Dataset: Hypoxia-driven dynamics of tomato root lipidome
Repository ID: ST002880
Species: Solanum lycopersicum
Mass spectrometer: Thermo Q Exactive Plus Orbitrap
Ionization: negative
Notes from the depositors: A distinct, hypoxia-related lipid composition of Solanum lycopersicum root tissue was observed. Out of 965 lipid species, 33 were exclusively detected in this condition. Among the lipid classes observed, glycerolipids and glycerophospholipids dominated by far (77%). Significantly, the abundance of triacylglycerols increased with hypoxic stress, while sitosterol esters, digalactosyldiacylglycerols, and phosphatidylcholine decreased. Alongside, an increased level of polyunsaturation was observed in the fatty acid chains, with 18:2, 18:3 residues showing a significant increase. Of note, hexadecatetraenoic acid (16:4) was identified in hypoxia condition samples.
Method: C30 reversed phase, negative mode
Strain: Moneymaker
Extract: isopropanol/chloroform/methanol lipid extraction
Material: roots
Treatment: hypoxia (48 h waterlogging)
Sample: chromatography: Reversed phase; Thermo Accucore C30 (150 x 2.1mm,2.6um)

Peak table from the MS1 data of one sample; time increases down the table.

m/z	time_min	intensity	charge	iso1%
158.9105	1.80	1.0e5	-	-
194.9292	1.81	1.0e5	-	-
193.9307	1.81	7.5e4	-	-
221.1543	1.83	2.3e5	-	-
117.9238	1.83	1.7e5	-	-
293.2119	1.83	1.0e5	-	-
158.9689	1.83	8.7e4	-	-
216.8533	1.83	7.7e4	-	-
158.9899	1.83	6.7e4	-	-
520.3126	1.83	6.2e4	-	-
277.1445	1.83	6.2e4	-	-
421.2268	1.84	4.0e5	1	25
130.9277	1.84	3.5e5	-	-
353.2005	1.84	2.6e5	1	24
115.9236	1.84	1.5e5	-	-
249.1495	1.84	1.4e5	-	-
115.9593	1.84	1.2e5	1	13
158.9813	1.84	1.1e5	-	-
159.0388	1.84	8.4e4	-	-
116.9677	1.84	6.1e4	-	-
271.2280	1.84	5.9e4	-	-
118.9314	1.86	1.1e5	-	-
115.9602	1.90	1.1e5	-	-
114.9327	1.91	4.1e5	-	-
191.9188	1.91	9.1e4	-	-
146.9207	1.92	4.0e5	-	-
497.1795	1.92	6.6e4	1	33
100.9245	1.94	4.6e5	-	-
383.1866	1.94	3.5e5	1	31
101.9400	1.94	3.2e5	-	-
144.9283	1.95	1.0e5	-	-
112.9892	1.95	6.7e4	-	-
112.9810	1.96	7.1e4	-	-
190.9204	2.00	3.0e5	-	-
215.8455	2.00	6.8e4	-	-
197.8559	2.02	7.7e4	-	-
604.3708	2.02	7.3e4	-	-
115.9151	2.03	9.4e4	-	-
296.1784	2.03	6.6e4	-	-
146.9302	2.04	1.2e5	-	-
526.3151	2.04	1.2e5	-	-
115.8786	2.04	1.0e5	-	-
144.8653	2.04	1.0e5	-	-
148.9379	2.04	7.8e4	-	-
115.9150	2.06	8.4e4	-	-
200.8509	2.07	1.5e5	-	-
144.8668	2.07	9.1e4	-	-
287.9037	2.07	9.0e4	1	29
115.8795	2.07	8.9e4	-	-
116.9237	2.08	6.6e4	-	-
337.2057	2.09	1.3e5	-	-
438.2626	2.09	1.1e5	1	28
117.9177	2.10	4.6e5	-	-
144.9284	2.10	1.1e5	-	-
478.2843	2.11	7.8e4	-	-
113.0232	2.12	9.0e4	-	-
163.9208	2.12	7.2e4	-	-
187.9259	2.15	1.3e5	-	-
112.9882	2.15	6.3e4	-	-
101.9400	2.16	3.3e5	-	-
250.1448	2.16	2.0e5	1	16
571.2890	2.19	9.1e4	1	34
193.9307	2.19	7.3e4	-	-
148.9379	2.21	8.0e4	-	-
117.9177	2.22	4.7e5	-	-
257.9085	2.22	4.5e5	-	-
144.9165	2.22	1.0e5	-	-
115.9152	2.22	1.0e5	-	-
146.9377	2.22	8.6e4	-	-
144.9282	2.27	9.8e4	-	-
213.9181	2.28	1.3e5	1	12
117.9177	2.32	4.0e5	-	-
114.9327	2.32	3.7e5	-	-
144.9161	2.32	1.0e5	-	-
115.9153	2.32	9.9e4	-	-
119.9307	2.33	5.8e4	-	-
144.9164	2.35	9.7e4	-	-
144.9800	2.35	6.5e4	-	-
112.9799	2.35	5.9e4	-	-
115.9154	2.38	9.5e4	-	-
144.8662	2.38	8.2e4	-	-
101.9227	2.40	9.9e4	-	-
133.9223	2.45	4.3e5	-	-
100.9245	2.48	4.0e5	-	-
144.9783	2.48	9.0e4	-	-
113.0230	2.48	8.6e4	-	-
114.9327	2.49	3.2e5	-	-
319.2313	2.49	2.1e5	1	21
339.2000	2.51	2.2e5	1	25
146.9223	2.51	1.9e5	-	-
115.9153	2.51	9.8e4	-	-
115.9158	2.51	8.9e4	-	-
144.9169	2.51	8.3e4	-	-
117.9239	2.52	1.2e5	-	-
337.2057	2.53	1.6e5	1	22
483.2730	2.53	1.2e5	-	-
116.9238	2.53	7.4e4	-	-
112.9884	2.53	6.1e4	-	-
112.9454	2.54	6.0e4	-	-
115.8787	2.55	8.8e4	-	-
119.9230	2.57	9.2e4	-	-
299.0957	2.60	7.4e4	-	-
144.9277	2.62	9.7e4	-	-
193.9306	2.62	5.7e4	-	-
144.9166	2.63	1.0e5	-	-
100.9245	2.64	4.0e5	-	-
344.0934	2.64	1.8e5	-	-
115.9604	2.64	8.9e4	-	-
144.9797	2.64	8.8e4	-	-
112.9801	2.64	5.7e4	-	-
196.9212	2.65	1.2e5	-	-
115.8795	2.65	8.8e4	-	-
112.9881	2.65	6.9e4	-	-
112.9454	2.65	6.3e4	-	-
117.9177	2.67	3.7e5	-	-
566.3465	2.69	1.5e5	1	38
193.9306	2.69	6.4e4	-	-
100.9245	2.71	4.4e5	-	-
114.9327	2.71	3.6e5	-	-
117.9238	2.71	1.3e5	-	-
241.9134	2.71	1.2e5	-	-
115.9149	2.75	9.4e4	-	-
174.9254	2.75	8.9e4	-	-
116.9237	2.75	5.9e4	-	-
148.9379	2.76	9.7e4	-	-
112.9803	2.76	5.8e4	-	-
113.0230	2.78	9.1e4	-	-
144.9782	2.80	9.1e4	-	-
144.9163	2.82	9.8e4	-	-
478.2940	2.83	1.1e5	1	33
115.9153	2.83	8.8e4	-	-
112.9804	2.83	5.6e4	-	-
117.9177	2.84	4.0e5	-	-
115.9594	2.84	9.0e4	-	-
381.2319	2.84	8.0e4	1	28
144.9166	2.88	1.1e5	-	-
115.9152	2.88	1.0e5	-	-
115.8794	2.88	9.3e4	-	-
112.9803	2.88	6.4e4	-	-
143.9358	2.88	5.6e4	-	-
193.9307	2.88	7.1e4	-	-
112.9453	2.89	5.8e4	-	-
144.9282	2.92	9.8e4	-	-
113.0234	2.93	8.9e4	-	-
100.9245	2.96	4.1e5	-	-
114.9885	2.96	6.2e4	-	-
130.9277	2.97	2.5e5	-	-
101.9227	2.97	1.3e5	-	-
572.3843	2.97	1.1e5	-	-
444.1247	2.97	9.6e4	-	-
575.3966	2.97	9.3e4	-	-
112.9884	2.97	6.3e4	-	-
112.9801	2.97	6.1e4	-	-
117.9177	2.99	4.3e5	1	3
115.9153	2.99	1.0e5	-	-
115.8797	3.03	9.2e4	-	-
144.8668	3.03	8.5e4	-	-
112.9461	3.03	5.7e4	-	-
144.9163	3.05	1.1e5	-	-
144.9798	3.05	8.4e4	-	-
100.9245	3.06	4.1e5	-	-
425.2581	3.06	6.9e4	-	-
484.3317	3.07	1.9e5	-	-
115.9598	3.07	8.9e4	-	-
115.9157	3.07	7.9e4	-	-
116.9237	3.07	6.8e4	-	-
295.2279	3.08	1.9e5	1	24
144.9777	3.08	8.0e4	1	15
115.8787	3.09	9.6e4	-	-
115.9152	3.09	8.8e4	-	-
144.8655	3.10	9.6e4	-	-
193.9306	3.10	6.1e4	-	-
133.9223	3.14	4.8e5	-	-
417.8758	3.14	2.1e5	-	-
117.9238	3.16	1.3e5	-	-
144.9282	3.16	8.3e4	-	-
113.0228	3.16	6.8e4	-	-
116.9237	3.16	5.7e4	-	-
653.3672	3.20	6.0e4	-	-
554.3464	3.21	3.9e5	1	29
100.9245	3.21	3.8e5	-	-
146.9223	3.21	1.5e5	-	-
650.3678	3.21	1.2e5	1	39
718.4307	3.22	7.7e4	1	44
117.9350	3.26	4.7e5	-	-
133.9223	3.26	4.6e5	-	-
100.9245	3.26	3.6e5	-	-
301.9040	3.26	1.1e5	-	-
115.9152	3.26	7.9e4	-	-
118.9314	3.26	6.9e4	-	-
144.9280	3.29	9.3e4	-	-
103.0386	3.29	6.5e4	-	-
115.8792	3.30	8.6e4	-	-
144.8663	3.30	8.6e4	-	-
117.9177	3.31	3.7e5	-	-
148.9379	3.32	7.6e4	-	-
193.9307	3.32	6.9e4	-	-
137.0233	3.32	5.5e4	-	-
179.8914	3.34	1.5e5	-	-
279.0722	3.34	1.3e5	-	-
